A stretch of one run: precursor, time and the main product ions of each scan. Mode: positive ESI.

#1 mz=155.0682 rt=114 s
VS [over 50%]: 155.066
S [20 to 50%]: 112.113
M [5 to 20%]: 109.099,120.055,95.093,108.047,111.057,111.074,127.082,97.064

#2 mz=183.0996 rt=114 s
VS [over 50%]: 183.099
S [20 to 50%]: 165.095
M [5 to 20%]: 125.062,101.040,155.112,156.077,97.060,120.092
W [up to 5%]: 105.073,110.072

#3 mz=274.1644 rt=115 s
VS [over 50%]: 274.166
S [20 to 50%]: 228.164
M [5 to 20%]: 239.092,229.161,257.078,159.118,174.065,123.043,196.106,228.060

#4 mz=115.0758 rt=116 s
VS [over 50%]: 115.077
S [20 to 50%]: 97.061
M [5 to 20%]: 98.061

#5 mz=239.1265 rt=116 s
VS [over 50%]: 163.075
S [20 to 50%]: 105.032,191.061,177.086
M [5 to 20%]: 237.105,210.084,131.079,84.080,117.091,211.150

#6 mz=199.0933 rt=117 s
VS [over 50%]: 199.097
S [20 to 50%]: 183.110,181.069
M [5 to 20%]: 181.082,183.059,95.085,165.062,171.169,121.054,182.110

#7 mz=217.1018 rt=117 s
VS [over 50%]: 183.099,170.151,201.106
S [20 to 50%]: 164.076,158.153,181.089,171.138,183.074,190.958,199.098

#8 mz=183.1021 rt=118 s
VS [over 50%]: 165.093
S [20 to 50%]: 125.062,99.044,166.091
M [5 to 20%]: 137.094,105.040,123.077,109.067,125.022,167.146

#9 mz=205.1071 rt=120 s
VS [over 50%]: 187.097
S [20 to 50%]: 123.082,169.083,205.107,188.097
M [5 to 20%]: 95.084,151.078,188.060,141.083,105.035

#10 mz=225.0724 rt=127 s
VS [over 50%]: 225.073
S [20 to 50%]: 207.098
M [5 to 20%]: 97.025,179.112,183.106,206.144,169.120,107.089,126.025,141.050

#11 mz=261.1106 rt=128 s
VS [over 50%]: 261.109
M [5 to 20%]: 244.153,116.073,120.081,165.084,146.049,142.129,196.133,100.046,143.103

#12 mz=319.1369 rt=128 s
VS [over 50%]: 319.134
M [5 to 20%]: 317.114,171.110,101.110,317.188,165.069,190.130,221.137,112.088,245.141

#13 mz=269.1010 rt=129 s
VS [over 50%]: 267.162,252.084,250.159,251.093,211.101,207.089,253.153,179.145,211.194,221.071

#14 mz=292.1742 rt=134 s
VS [over 50%]: 292.174,230.178
S [20 to 50%]: 230.148
M [5 to 20%]: 105.041,184.133,290.161,170.155,259.185,290.189,196.121

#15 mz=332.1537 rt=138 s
VS [over 50%]: 149.061
S [20 to 50%]: 146.047
M [5 to 20%]: 171.102,150.068,286.166,219.100,105.034,118.058,263.128,100.040

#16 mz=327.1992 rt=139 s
VS [over 50%]: 327.197
S [20 to 50%]: 325.174
M [5 to 20%]: 310.172,164.048,89.063,187.074,239.137,265.164,167.034,116.057

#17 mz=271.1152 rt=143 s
VS [over 50%]: 271.113
M [5 to 20%]: 235.140,171.127,255.164,178.094,235.098,159.091,116.985,143.087,219.046

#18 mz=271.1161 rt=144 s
VS [over 50%]: 271.114
M [5 to 20%]: 98.064,251.142
W [up to 5%]: 180.081,248.983,210.150,269.138,255.124,129.093,177.116

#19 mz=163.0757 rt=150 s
VS [over 50%]: 163.078,105.036
M [5 to 20%]: 105.015,97.072,122.095

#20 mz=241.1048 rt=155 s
VS [over 50%]: 241.103
M [5 to 20%]: 223.093,159.077,179.072,223.131
W [up to 5%]: 206.115,135.044,205.077,179.104,187.077

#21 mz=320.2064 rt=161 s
VS [over 50%]: 320.205
S [20 to 50%]: 318.193,184.133
M [5 to 20%]: 318.150,302.203,301.125,167.127,284.176,272.136,226.150

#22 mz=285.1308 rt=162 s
VS [over 50%]: 285.130
W [up to 5%]: 283.143,283.120,195.104,229.068,267.129,283.222,250.136,86.059,223.118

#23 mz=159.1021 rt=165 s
VS [over 50%]: 159.104,95.084
S [20 to 50%]: 141.089
M [5 to 20%]: 123.079,96.091,142.061,88.940
W [up to 5%]: 142.080,95.045,93.070

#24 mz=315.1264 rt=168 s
VS [over 50%]: 149.059
M [5 to 20%]: 150.062,105.035,159.106,313.197
W [up to 5%]: 125.098,156.135,313.143,172.137,120.081

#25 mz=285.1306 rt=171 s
VS [over 50%]: 285.131
S [20 to 50%]: 283.118
M [5 to 20%]: 283.212,283.152
W [up to 5%]: 123.045,283.075,99.081,265.142,268.191,112.091

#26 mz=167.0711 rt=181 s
VS [over 50%]: 105.030,167.073
S [20 to 50%]: 106.044,123.036,124.084,109.059
M [5 to 20%]: 139.109
W [up to 5%]: 149.101,106.146

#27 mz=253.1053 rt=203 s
VS [over 50%]: 236.164,253.107
M [5 to 20%]: 137.097,237.170,235.128
W [up to 5%]: 247.072,237.145,209.120,179.110,230.049

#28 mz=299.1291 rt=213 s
VS [over 50%]: 299.130
M [5 to 20%]: 235.130,280.154,100.078,247.084
W [up to 5%]: 261.118,297.165,100.065,235.104,205.132

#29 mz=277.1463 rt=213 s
VS [over 50%]: 105.038,261.132,123.048
S [20 to 50%]: 215.129,277.146
M [5 to 20%]: 123.027,169.123,106.044,262.143,151.109

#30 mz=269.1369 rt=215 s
VS [over 50%]: 269.135
M [5 to 20%]: 169.043,267.208,252.162,267.119
W [up to 5%]: 91.052,211.111,237.120,177.095,267.153

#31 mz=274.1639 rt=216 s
VS [over 50%]: 274.164
M [5 to 20%]: 224.127,255.157,105.069,173.123
W [up to 5%]: 256.159,174.074,121.103,143.068,254.178

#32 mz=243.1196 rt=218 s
VS [over 50%]: 243.120,93.072,225.107
S [20 to 50%]: 189.099,133.104,226.115,207.103,161.090,183.134,197.123

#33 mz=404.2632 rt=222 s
VS [over 50%]: 404.262,118.049
M [5 to 20%]: 218.140,386.289,211.128,243.111,249.107,402.253,173.098,311.221

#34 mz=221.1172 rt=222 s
VS [over 50%]: 221.114,105.037
S [20 to 50%]: 123.048
W [up to 5%]: 106.042,124.049,107.034

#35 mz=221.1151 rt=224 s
VS [over 50%]: 221.114
S [20 to 50%]: 105.036
M [5 to 20%]: 123.047
W [up to 5%]: 139.007,173.122,194.134,147.121,175.144,177.108,134.089

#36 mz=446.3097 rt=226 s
VS [over 50%]: 446.309
S [20 to 50%]: 160.096,260.184
M [5 to 20%]: 428.300,142.090
W [up to 5%]: 118.050,261.188,444.268,444.236,311.220

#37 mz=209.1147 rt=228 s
VS [over 50%]: 209.115
S [20 to 50%]: 149.058
M [5 to 20%]: 105.035,191.109,149.098,163.103,163.116,175.110,193.116,131.087

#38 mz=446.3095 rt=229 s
VS [over 50%]: 446.310
S [20 to 50%]: 160.096
M [5 to 20%]: 253.139,332.208,260.184,444.295,142.091,258.168
W [up to 5%]: 311.218,428.249

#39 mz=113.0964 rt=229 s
VS [over 50%]: 113.097,95.085

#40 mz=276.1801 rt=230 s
VS [over 50%]: 276.177
S [20 to 50%]: 118.054,243.153,239.187
M [5 to 20%]: 260.161,197.114,173.139,100.042,260.142,181.095

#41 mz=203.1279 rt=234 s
VS [over 50%]: 185.124,153.091,169.125,163.072,167.104,189.107,185.084,129.096
S [20 to 50%]: 156.082,184.958

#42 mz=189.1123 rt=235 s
VS [over 50%]: 99.081,189.111
S [20 to 50%]: 98.035,116.046,172.108
M [5 to 20%]: 154.098,111.041,95.088,142.120,125.056

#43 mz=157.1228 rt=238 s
VS [over 50%]: 157.122
M [5 to 20%]: 99.080
W [up to 5%]: 87.043,110.103,95.084,86.056,151.028,91.056,121.107,150.991

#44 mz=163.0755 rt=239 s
VS [over 50%]: 163.073
M [5 to 20%]: 106.038,105.035,135.064,95.045
W [up to 5%]: 105.007,137.000,105.103

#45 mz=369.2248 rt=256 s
VS [over 50%]: 369.230,367.208,234.120,251.125
S [20 to 50%]: 195.102
M [5 to 20%]: 338.238,307.160,349.194,252.131,367.145

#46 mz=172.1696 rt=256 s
VS [over 50%]: 172.167
M [5 to 20%]: 125.101,153.087,155.109,116.110,97.097,137.084,102.089,107.086
W [up to 5%]: 131.111

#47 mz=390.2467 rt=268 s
VS [over 50%]: 390.249,118.049
S [20 to 50%]: 388.223,189.116,371.207,229.139,200.123,201.108,125.099
M [5 to 20%]: 145.088

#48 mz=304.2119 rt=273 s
VS [over 50%]: 130.052,118.045,100.037,232.172
S [20 to 50%]: 287.149,187.113,285.227,100.019,203.172,155.117

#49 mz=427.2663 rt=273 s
VS [over 50%]: 427.266
M [5 to 20%]: 339.179,425.213,425.254,267.154,340.183,425.117,293.214,153.055
W [up to 5%]: 253.146

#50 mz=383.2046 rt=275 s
VS [over 50%]: 383.204
S [20 to 50%]: 381.199
M [5 to 20%]: 349.204,367.214,275.197,223.101,195.094,267.121,367.246,241.102

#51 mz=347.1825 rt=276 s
VS [over 50%]: 347.181
M [5 to 20%]: 169.124,345.169,165.052
W [up to 5%]: 99.080,163.114,156.108,95.087,277.213,151.108

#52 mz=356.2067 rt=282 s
VS [over 50%]: 222.113
S [20 to 50%]: 240.123
M [5 to 20%]: 194.118,223.116,204.103,124.038,338.190,241.130
W [up to 5%]: 195.124,136.079

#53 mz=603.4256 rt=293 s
VS [over 50%]: 293.211
S [20 to 50%]: 275.201,294.216
M [5 to 20%]: 603.422,277.214,585.412,276.204,163.109,189.120,367.214

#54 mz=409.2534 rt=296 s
VS [over 50%]: 409.256
M [5 to 20%]: 407.210,249.140,251.119,195.105,407.322,391.215
W [up to 5%]: 239.147,394.268,293.211

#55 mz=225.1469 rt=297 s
VS [over 50%]: 225.143
S [20 to 50%]: 207.139
M [5 to 20%]: 189.173,97.064,105.022,93.061,169.127,171.122,161.113,153.049

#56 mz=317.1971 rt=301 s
VS [over 50%]: 149.060,129.093,229.143
S [20 to 50%]: 299.186,150.066
M [5 to 20%]: 230.147,203.147,211.137,279.225,105.037

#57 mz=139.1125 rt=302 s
VS [over 50%]: 139.114
M [5 to 20%]: 93.069,121.098,83.049,95.090,79.056,84.086,121.055,122.101
W [up to 5%]: 83.031

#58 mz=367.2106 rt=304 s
VS [over 50%]: 365.135
S [20 to 50%]: 367.211,365.187
M [5 to 20%]: 351.248,195.099,365.230,293.132,223.094,275.191,97.066

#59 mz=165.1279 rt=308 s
VS [over 50%]: 165.128
M [5 to 20%]: 123.117,147.124,81.063,121.103
W [up to 5%]: 120.087,123.076,122.100,162.998

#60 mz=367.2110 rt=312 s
VS [over 50%]: 365.133,195.102,367.211
S [20 to 50%]: 365.192
M [5 to 20%]: 275.195,249.112,211.092,349.201,223.098,289.180

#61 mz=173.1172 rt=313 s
VS [over 50%]: 173.120
S [20 to 50%]: 155.105
M [5 to 20%]: 109.101,99.084,154.103,94.030,138.065,116.108,113.101
W [up to 5%]: 156.097

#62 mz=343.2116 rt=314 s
VS [over 50%]: 163.075
S [20 to 50%]: 293.207,164.078
M [5 to 20%]: 155.107,189.116,105.035,173.116,341.243,143.112,227.136

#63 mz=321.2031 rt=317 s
VS [over 50%]: 321.205
M [5 to 20%]: 123.046,303.225,319.230,177.126,259.158,305.181,95.034,301.212,160.105

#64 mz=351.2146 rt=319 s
VS [over 50%]: 207.097,351.212
S [20 to 50%]: 221.115
M [5 to 20%]: 349.195,275.196,208.104,167.102,277.218,251.127,335.233

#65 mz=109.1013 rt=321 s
VS [over 50%]: 109.101
M [5 to 20%]: 107.086

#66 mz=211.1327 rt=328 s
VS [over 50%]: 211.130,149.060
S [20 to 50%]: 193.120,105.033
M [5 to 20%]: 194.129,109.101,175.110,150.064,133.101,147.112

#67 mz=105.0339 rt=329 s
VS [over 50%]: 105.032
M [5 to 20%]: 105.075,104.991
W [up to 5%]: 105.128,105.115

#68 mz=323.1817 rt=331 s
VS [over 50%]: 323.184
M [5 to 20%]: 321.240,249.150,131.087,125.094,107.084,277.225,203.083,206.124,165.063

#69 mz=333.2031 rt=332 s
VS [over 50%]: 333.201,149.058
M [5 to 20%]: 150.069,201.129,315.124,105.035,316.197
W [up to 5%]: 263.138,279.237,277.219

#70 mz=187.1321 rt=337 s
VS [over 50%]: 169.125,123.084
S [20 to 50%]: 126.104,95.070,123.104,152.114,151.118,169.104,94.882,130.127

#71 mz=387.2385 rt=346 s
VS [over 50%]: 157.122,271.148
S [20 to 50%]: 213.143
M [5 to 20%]: 217.147,243.140,161.102,369.269,158.124,253.145,272.161

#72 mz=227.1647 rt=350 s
VS [over 50%]: 227.165
M [5 to 20%]: 135.118,109.103,191.175,193.122,181.129,209.187,93.027,149.006,97.032

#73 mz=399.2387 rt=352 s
VS [over 50%]: 157.123,283.155
S [20 to 50%]: 284.156
M [5 to 20%]: 213.150,283.098,158.126,189.114,199.137,379.237,397.210

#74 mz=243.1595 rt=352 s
VS [over 50%]: 243.160
M [5 to 20%]: 187.131,100.075,183.164,189.175,227.201,207.146,181.054,167.073,135.123

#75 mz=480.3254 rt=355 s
VS [over 50%]: 480.326
S [20 to 50%]: 291.192,339.287
M [5 to 20%]: 310.232,293.218,462.295,172.128,277.220,311.219,477.287

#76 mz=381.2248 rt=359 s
VS [over 50%]: 381.223
M [5 to 20%]: 379.244,379.095
W [up to 5%]: 364.290,379.284,223.163,365.271,379.326,123.058,208.159

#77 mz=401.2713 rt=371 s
VS [over 50%]: 105.038,123.048
S [20 to 50%]: 163.075,401.267
M [5 to 20%]: 106.044,229.146,261.221,95.089,384.246,163.113

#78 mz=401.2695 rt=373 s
VS [over 50%]: 123.049,105.036,401.275
M [5 to 20%]: 171.119,105.018,227.130,214.149,399.229,163.068,229.141

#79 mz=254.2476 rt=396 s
VS [over 50%]: 215.204
S [20 to 50%]: 97.102,139.110,165.123,143.112,197.192,147.119,219.217,105.072,151.117

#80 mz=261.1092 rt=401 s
VS [over 50%]: 261.112
M [5 to 20%]: 245.231
W [up to 5%]: 105.068,115.059,183.168,119.087,175.135,245.178,151.114,186.135

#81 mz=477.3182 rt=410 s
VS [over 50%]: 477.316,335.218,247.130
M [5 to 20%]: 317.209,336.222,183.098,248.136,167.070,418.286,318.222

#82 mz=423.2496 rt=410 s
VS [over 50%]: 180.989
S [20 to 50%]: 421.354,239.146,367.182,421.321,133.086,293.120
M [5 to 20%]: 237.052,239.124,193.127

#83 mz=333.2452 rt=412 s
VS [over 50%]: 123.048,105.040
S [20 to 50%]: 149.060
M [5 to 20%]: 151.097,150.065,124.051,217.194,185.139,247.130,155.100

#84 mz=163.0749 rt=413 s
VS [over 50%]: 163.074
S [20 to 50%]: 105.034

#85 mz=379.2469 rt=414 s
VS [over 50%]: 379.248,195.125
S [20 to 50%]: 377.266,377.329
M [5 to 20%]: 377.239,207.142,129.105,134.091,179.128,277.215

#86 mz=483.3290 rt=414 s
VS [over 50%]: 279.228,295.238,481.308,173.121,293.215,191.144,277.210,311.218
S [20 to 50%]: 465.328,181.132

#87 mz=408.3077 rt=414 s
VS [over 50%]: 391.280,131.083,291.197,163.096,219.164,156.105,209.039,278.218,406.298,293.227

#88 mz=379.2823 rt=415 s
VS [over 50%]: 379.280
M [5 to 20%]: 377.273,195.130,377.327,123.119,133.085,101.060,277.219
W [up to 5%]: 189.100,172.119

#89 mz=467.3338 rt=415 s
VS [over 50%]: 295.226,275.205,449.319,293.205,173.111,465.326
S [20 to 50%]: 277.212,465.280,99.078,123.115

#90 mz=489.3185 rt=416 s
VS [over 50%]: 487.362,489.321
S [20 to 50%]: 487.292
M [5 to 20%]: 211.093,261.109,247.131,195.102,346.241,228.143,333.209

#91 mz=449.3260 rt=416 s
VS [over 50%]: 447.287,261.219,207.094,293.208,387.282,135.114
S [20 to 50%]: 319.221,227.127,125.098,157.122

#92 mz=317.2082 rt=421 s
VS [over 50%]: 317.206
S [20 to 50%]: 149.056
M [5 to 20%]: 150.067,105.032
W [up to 5%]: 105.986,106.035,214.147,149.014,151.083,248.107

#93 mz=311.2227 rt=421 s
VS [over 50%]: 293.214,211.132
S [20 to 50%]: 195.140,119.088,277.219,309.194,294.203,275.184,151.113,161.097

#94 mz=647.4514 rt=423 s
VS [over 50%]: 247.131,251.128
S [20 to 50%]: 337.106,647.456,547.364,317.213,319.231,251.102,645.433,248.132

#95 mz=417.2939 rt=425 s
VS [over 50%]: 417.298
M [5 to 20%]: 304.197,399.236,399.329,303.229,175.115,247.132,277.198,269.232,181.056

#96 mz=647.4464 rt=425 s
VS [over 50%]: 247.131
S [20 to 50%]: 337.110,281.140,647.444,251.127
M [5 to 20%]: 248.133,195.100,209.114,319.223,645.439

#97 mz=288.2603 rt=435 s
VS [over 50%]: 211.205,269.246
M [5 to 20%]: 212.208,95.085,270.251,123.121,137.138,109.099,97.103
W [up to 5%]: 81.072

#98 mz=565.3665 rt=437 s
VS [over 50%]: 565.372
S [20 to 50%]: 435.234,323.152
M [5 to 20%]: 563.370,251.129,267.117,562.390,562.484,545.392,547.354

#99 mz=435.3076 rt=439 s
VS [over 50%]: 435.308
M [5 to 20%]: 433.282,95.089,319.224,189.114,275.198,317.199,419.358,320.228
W [up to 5%]: 139.103

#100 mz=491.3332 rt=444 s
VS [over 50%]: 491.329
M [5 to 20%]: 489.317,175.145,277.226
W [up to 5%]: 375.247,157.086,221.102,235.135,173.121,489.281

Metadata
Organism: Homo sapiens
Instrument: maXis
Preparation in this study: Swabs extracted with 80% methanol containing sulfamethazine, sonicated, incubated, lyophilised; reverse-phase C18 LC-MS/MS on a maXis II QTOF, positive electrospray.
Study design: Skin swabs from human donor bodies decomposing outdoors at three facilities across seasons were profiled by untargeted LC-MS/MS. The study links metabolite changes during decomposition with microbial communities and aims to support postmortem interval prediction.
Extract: 80% methanol
Method: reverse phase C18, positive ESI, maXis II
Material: skin swab
Clinical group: deceased
Treatment: decomposition of donor body outdoors
Title: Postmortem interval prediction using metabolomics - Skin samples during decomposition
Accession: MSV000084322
